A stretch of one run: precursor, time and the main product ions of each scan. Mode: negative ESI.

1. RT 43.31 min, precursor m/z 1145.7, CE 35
687.6=60
698.2=47
727.7=39
792.7=45
822.5=62
946.4=49
983.7=54
1011.6=72
1041.1=49
1069.0=49
1076.8=66
1085.2=37
1098.0=100
1110.3=50
1117.5=82
1122.3=39
1124.3=61
1126.4=55

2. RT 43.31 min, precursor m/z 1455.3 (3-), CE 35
1402.1=40
1411.7=31
1412.7=43
1413.7=30
1416.0=53
1416.9=80
1418.8=65
1421.1=30
1422.1=71
1423.1=68
1423.8=30
1426.8=55
1427.8=100
1428.8=64
1431.8=44
1432.7=44
1433.5=82
1434.3=61

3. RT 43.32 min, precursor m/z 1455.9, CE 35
1412.2=57
1413.2=46
1415.9=56
1416.8=73
1417.8=52
1419.0=51
1421.8=52
1423.2=66
1426.3=43
1427.0=62
1427.8=100
1428.7=64
1429.5=57
1432.3=69
1433.2=87
1433.9=71
1434.5=86
1437.7=56

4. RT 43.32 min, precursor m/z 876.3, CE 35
625.8=2
668.1=8
668.9=1
710.0=19
711.1=4
727.8=100
728.9=15
828.0=5
828.8=76
829.8=16

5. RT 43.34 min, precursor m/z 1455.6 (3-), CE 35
1411.6=44
1412.7=36
1415.9=56
1416.6=60
1417.5=55
1418.4=40
1419.4=39
1422.5=95
1423.6=46
1426.2=36
1426.9=40
1427.8=100
1428.6=52
1429.3=35
1432.4=35
1433.1=68
1434.0=94
1434.9=75

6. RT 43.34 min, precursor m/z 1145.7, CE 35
793.1=20
836.2=36
921.9=30
996.4=39
1032.7=20
1041.4=33
1047.4=33
1049.3=30
1080.4=23
1093.5=37
1098.5=79
1099.3=100
1108.5=47
1109.3=24
1111.4=40
1122.6=29
1126.1=98
1128.0=21

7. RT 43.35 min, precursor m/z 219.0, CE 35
160.8=100
161.9=6
174.9=3

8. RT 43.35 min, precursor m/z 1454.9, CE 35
1405.1=30
1411.2=26
1412.2=27
1415.7=25
1416.5=85
1417.4=43
1418.7=36
1421.0=26
1422.2=80
1423.2=73
1426.7=81
1427.8=77
1428.7=52
1429.6=22
1432.5=89
1433.7=100
1434.7=46
1437.4=21

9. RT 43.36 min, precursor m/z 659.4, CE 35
589.9=1
599.3=100
600.3=27
611.9=1
613.2=3

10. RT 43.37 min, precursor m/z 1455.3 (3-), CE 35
1411.1=25
1412.8=50
1415.8=37
1416.7=93
1418.3=26
1419.3=41
1420.2=25
1422.3=55
1423.2=62
1426.0=37
1426.6=53
1427.5=95
1428.7=64
1432.4=47
1433.3=44
1434.0=100
1434.9=50
1437.5=31

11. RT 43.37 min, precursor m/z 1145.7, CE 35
794.2=9
879.3=14
945.3=11
1001.2=13
1041.0=100
1061.2=8
1078.4=12
1079.3=8
1081.6=32
1096.4=11
1097.3=25
1098.9=22
1107.0=14
1108.5=19
1112.1=9
1121.7=8
1122.4=21
1128.0=15

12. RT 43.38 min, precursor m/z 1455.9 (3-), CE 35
1411.1=19
1413.1=33
1416.2=32
1417.0=27
1417.9=23
1418.9=20
1419.7=21
1421.7=24
1422.7=33
1423.4=29
1426.5=27
1427.3=39
1428.0=56
1429.0=36
1433.0=41
1434.1=100
1435.3=21
1437.5=19

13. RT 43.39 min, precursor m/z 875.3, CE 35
625.9=4
668.1=7
710.1=25
727.8=100
828.7=80
829.7=1

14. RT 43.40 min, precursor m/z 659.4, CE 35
589.7=1
592.0=1
599.3=100
600.3=31
612.2=2
613.1=3

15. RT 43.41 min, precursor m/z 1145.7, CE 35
637.4=10
681.3=13
743.3=10
857.3=7
870.1=12
966.8=18
983.3=13
1005.9=8
1041.2=100
1078.6=4
1081.5=28
1097.0=12
1098.4=45
1099.2=43
1106.0=9
1108.5=11
1124.4=16
1127.6=14

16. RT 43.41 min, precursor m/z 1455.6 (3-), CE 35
1402.6=24
1412.8=37
1413.6=24
1415.4=23
1416.2=53
1417.0=54
1418.2=30
1419.8=23
1422.1=74
1423.2=76
1426.2=51
1427.2=100
1428.1=44
1428.9=52
1431.9=42
1432.9=54
1433.7=91
1434.6=76

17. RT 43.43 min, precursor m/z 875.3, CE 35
524.9=2
625.8=5
667.7=1
668.3=12
710.0=24
727.8=100
810.9=1
827.5=2
828.7=84

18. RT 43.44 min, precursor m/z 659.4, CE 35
590.1=2
591.9=2
599.3=100
600.4=30
612.4=1
613.3=3

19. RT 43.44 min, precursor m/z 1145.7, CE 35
529.9=5
745.9=4
793.3=4
857.4=5
901.3=3
968.4=4
1037.1=4
1041.2=100
1076.0=4
1080.1=6
1081.4=7
1084.2=3
1088.1=6
1098.0=4
1099.0=20
1116.4=9
1120.1=7
1126.4=4

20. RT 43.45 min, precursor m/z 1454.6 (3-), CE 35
1401.5=20
1411.5=25
1412.4=29
1413.2=22
1415.5=19
1416.4=65
1417.3=38
1419.1=28
1421.4=18
1422.2=32
1423.1=58
1425.8=23
1426.9=46
1427.7=54
1428.7=60
1432.8=39
1433.4=18
1434.3=100

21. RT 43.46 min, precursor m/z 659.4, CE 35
589.8=2
592.0=1
599.3=100
600.3=33
612.1=2
613.1=2

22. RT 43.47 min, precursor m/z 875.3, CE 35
525.0=2
625.9=7
653.2=3
654.1=1
668.1=10
710.0=25
727.8=100
810.7=2
827.2=3
828.2=9
828.9=75

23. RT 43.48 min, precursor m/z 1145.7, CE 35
719.4=7
856.9=7
914.9=6
950.6=8
982.7=7
1040.5=15
1041.2=100
1047.1=7
1069.6=6
1078.6=12
1081.3=27
1081.9=10
1097.5=21
1098.9=40
1099.6=6
1100.7=9
1126.1=9
1129.3=6

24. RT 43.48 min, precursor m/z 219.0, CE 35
160.9=100
161.9=7
173.1=2
174.9=3

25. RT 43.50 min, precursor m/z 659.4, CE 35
589.9=2
591.9=2
599.3=100
600.4=28
613.3=2

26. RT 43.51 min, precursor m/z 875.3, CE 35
625.8=4
653.4=2
668.1=9
709.9=23
727.8=100
810.7=1
828.1=14
828.8=67

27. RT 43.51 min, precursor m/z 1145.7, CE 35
530.5=6
799.4=3
857.4=17
921.3=21
925.7=4
936.7=6
938.2=4
967.8=7
981.0=9
981.7=8
1041.2=100
1045.6=6
1075.7=6
1081.3=23
1098.8=47
1100.4=13
1108.4=5
1110.2=4

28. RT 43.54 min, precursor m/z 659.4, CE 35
590.0=3
590.9=2
592.0=2
599.3=100
600.3=40
613.2=3

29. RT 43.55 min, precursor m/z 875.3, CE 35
625.7=5
653.1=4
668.1=11
710.0=21
727.8=100
728.9=1
810.7=2
828.1=16
828.8=74

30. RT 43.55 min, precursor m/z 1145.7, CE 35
420.1=9
843.4=6
921.4=11
922.4=6
923.4=16
986.5=6
994.2=6
1041.1=100
1071.2=10
1081.9=5
1098.3=23
1099.1=36
1100.0=10
1101.3=8
1107.7=5
1109.4=12
1128.2=5
1137.3=5
